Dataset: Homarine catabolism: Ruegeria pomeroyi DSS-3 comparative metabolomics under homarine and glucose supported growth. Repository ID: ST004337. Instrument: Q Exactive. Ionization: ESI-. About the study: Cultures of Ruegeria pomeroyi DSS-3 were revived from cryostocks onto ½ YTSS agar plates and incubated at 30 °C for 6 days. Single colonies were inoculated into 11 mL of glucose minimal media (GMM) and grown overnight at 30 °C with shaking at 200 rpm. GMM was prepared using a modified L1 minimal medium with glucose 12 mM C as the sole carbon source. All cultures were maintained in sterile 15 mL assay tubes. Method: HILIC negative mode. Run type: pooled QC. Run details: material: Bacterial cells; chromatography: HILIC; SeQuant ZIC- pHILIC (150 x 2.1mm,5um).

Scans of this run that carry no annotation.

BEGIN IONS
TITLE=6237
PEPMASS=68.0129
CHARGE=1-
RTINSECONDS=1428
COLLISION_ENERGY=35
68.0130 999
65.9973 42
50.0024 448
END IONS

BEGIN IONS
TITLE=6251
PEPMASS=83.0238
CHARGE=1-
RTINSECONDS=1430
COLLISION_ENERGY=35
83.0238 999
68.0004 18
65.9973 20
65.0133 68
END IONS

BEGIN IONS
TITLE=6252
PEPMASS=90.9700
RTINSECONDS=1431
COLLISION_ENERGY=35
90.9701 737
74.9895 480
65.0132 72
64.0180 200
64.0054 75
50.0024 999
END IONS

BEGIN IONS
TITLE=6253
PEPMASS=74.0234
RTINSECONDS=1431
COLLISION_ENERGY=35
74.0235 929
59.9841 119
59.0127 42
57.9922 999
END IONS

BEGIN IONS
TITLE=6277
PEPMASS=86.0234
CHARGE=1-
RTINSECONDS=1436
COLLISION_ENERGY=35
86.0235 999
70.9378 32
68.0128 50
65.0327 31
64.0277 32
58.0286 59
57.9923 48
END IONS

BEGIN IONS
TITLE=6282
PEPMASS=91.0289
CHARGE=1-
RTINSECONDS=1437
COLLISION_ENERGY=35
91.0289 999
74.9895 133
65.0133 15
64.0180 61
64.0054 20
59.9660 13
50.0024 295
END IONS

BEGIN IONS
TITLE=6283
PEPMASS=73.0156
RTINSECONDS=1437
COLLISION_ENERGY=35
73.0156 999
71.0409 83
68.2604 75
65.8639 80
60.0882 66
60.0530 67
57.9922 143
55.0184 69
END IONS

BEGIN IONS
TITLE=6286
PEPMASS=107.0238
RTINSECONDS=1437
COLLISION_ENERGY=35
107.0239 126
66.0086 60
65.9973 247
65.0133 999
64.0055 86
END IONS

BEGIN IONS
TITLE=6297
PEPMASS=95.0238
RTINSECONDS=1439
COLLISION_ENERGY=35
95.0238 99
76.9688 999
68.0129 78
END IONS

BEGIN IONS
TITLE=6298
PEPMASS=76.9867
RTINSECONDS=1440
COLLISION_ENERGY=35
59.9840 999
END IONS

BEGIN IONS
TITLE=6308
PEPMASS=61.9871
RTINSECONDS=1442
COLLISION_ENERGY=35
61.9872 999
END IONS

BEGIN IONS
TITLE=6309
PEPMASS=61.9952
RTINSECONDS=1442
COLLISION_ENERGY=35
61.9872 999
END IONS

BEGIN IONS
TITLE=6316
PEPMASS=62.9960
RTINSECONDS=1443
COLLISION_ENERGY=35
62.9961 999
60.0808 6
60.0478 6
60.0396 6
60.0144 5
END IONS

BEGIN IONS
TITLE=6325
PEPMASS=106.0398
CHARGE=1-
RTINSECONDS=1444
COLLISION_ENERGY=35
106.0398 999
79.0289 21
65.9973 21
65.0133 187
64.0180 148
END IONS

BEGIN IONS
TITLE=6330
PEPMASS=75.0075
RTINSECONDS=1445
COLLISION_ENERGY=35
75.0075 999
72.9919 74
70.6456 12
68.2340 14
68.2004 12
62.6440 11
60.1329 12
59.9660 19
57.9922 32
57.7519 11
END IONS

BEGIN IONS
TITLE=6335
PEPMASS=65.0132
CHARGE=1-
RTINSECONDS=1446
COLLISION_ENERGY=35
65.0133 999
64.0055 58
END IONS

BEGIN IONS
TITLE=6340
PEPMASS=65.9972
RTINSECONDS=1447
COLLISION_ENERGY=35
66.0085 951
65.9973 999
END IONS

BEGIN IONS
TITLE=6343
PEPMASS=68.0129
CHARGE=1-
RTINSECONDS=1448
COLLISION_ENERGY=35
68.0129 999
65.9973 43
50.0024 407
END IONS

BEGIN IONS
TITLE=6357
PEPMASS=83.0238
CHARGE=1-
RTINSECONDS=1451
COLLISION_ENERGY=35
83.0238 999
68.0004 23
65.9973 20
65.0133 73
56.0003 6
END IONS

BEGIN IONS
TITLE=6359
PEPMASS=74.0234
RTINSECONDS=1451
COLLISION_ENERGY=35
74.0235 794
59.9841 68
57.9922 999
END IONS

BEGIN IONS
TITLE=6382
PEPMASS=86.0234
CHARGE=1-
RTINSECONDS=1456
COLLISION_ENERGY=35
86.0235 999
68.0129 48
67.9360 31
67.0139 21
58.0285 40
57.9922 64
END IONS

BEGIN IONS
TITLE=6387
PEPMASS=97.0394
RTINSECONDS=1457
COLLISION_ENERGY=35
97.0395 868
82.0161 90
79.0290 43
78.9656 562
78.9578 999
76.9688 45
69.9853 41
69.0162 93
69.0081 106
53.9765 40
END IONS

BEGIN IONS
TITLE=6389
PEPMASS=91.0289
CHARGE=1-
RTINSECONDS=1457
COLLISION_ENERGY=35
91.0289 999
74.9895 125
65.0133 16
64.0180 60
64.0054 17
50.0024 290
END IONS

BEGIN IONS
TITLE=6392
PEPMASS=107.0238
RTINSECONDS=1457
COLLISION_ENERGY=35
107.0240 185
66.0086 56
65.9973 368
65.0133 999
64.0054 106
END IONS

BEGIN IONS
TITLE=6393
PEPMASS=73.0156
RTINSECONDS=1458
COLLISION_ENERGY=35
73.0157 999
63.9599 41
62.8612 38
62.0590 40
57.9922 93
57.9465 41
57.7852 50
55.6265 44
54.3497 46
52.2390 43
END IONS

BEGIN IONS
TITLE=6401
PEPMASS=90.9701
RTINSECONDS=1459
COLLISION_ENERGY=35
90.9701 755
74.9895 363
65.0133 66
64.0181 187
64.0055 79
50.0024 999
END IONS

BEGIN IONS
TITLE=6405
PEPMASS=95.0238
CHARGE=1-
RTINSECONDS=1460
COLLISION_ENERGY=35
95.0239 131
76.9688 999
68.0130 113
END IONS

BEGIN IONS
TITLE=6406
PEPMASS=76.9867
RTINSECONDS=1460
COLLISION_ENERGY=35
59.9840 999
END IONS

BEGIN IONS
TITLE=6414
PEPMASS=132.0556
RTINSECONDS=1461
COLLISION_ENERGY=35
132.0557 712
123.9816 42
106.9140 40
105.0446 285
91.0289 999
81.0446 241
77.0132 144
74.0235 45
67.0290 576
65.0133 127
64.0180 65
50.0024 75
END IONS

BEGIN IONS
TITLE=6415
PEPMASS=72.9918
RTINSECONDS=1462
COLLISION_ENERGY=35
72.9919 999
67.5524 35
57.9923 86
56.8480 36
53.5841 34
END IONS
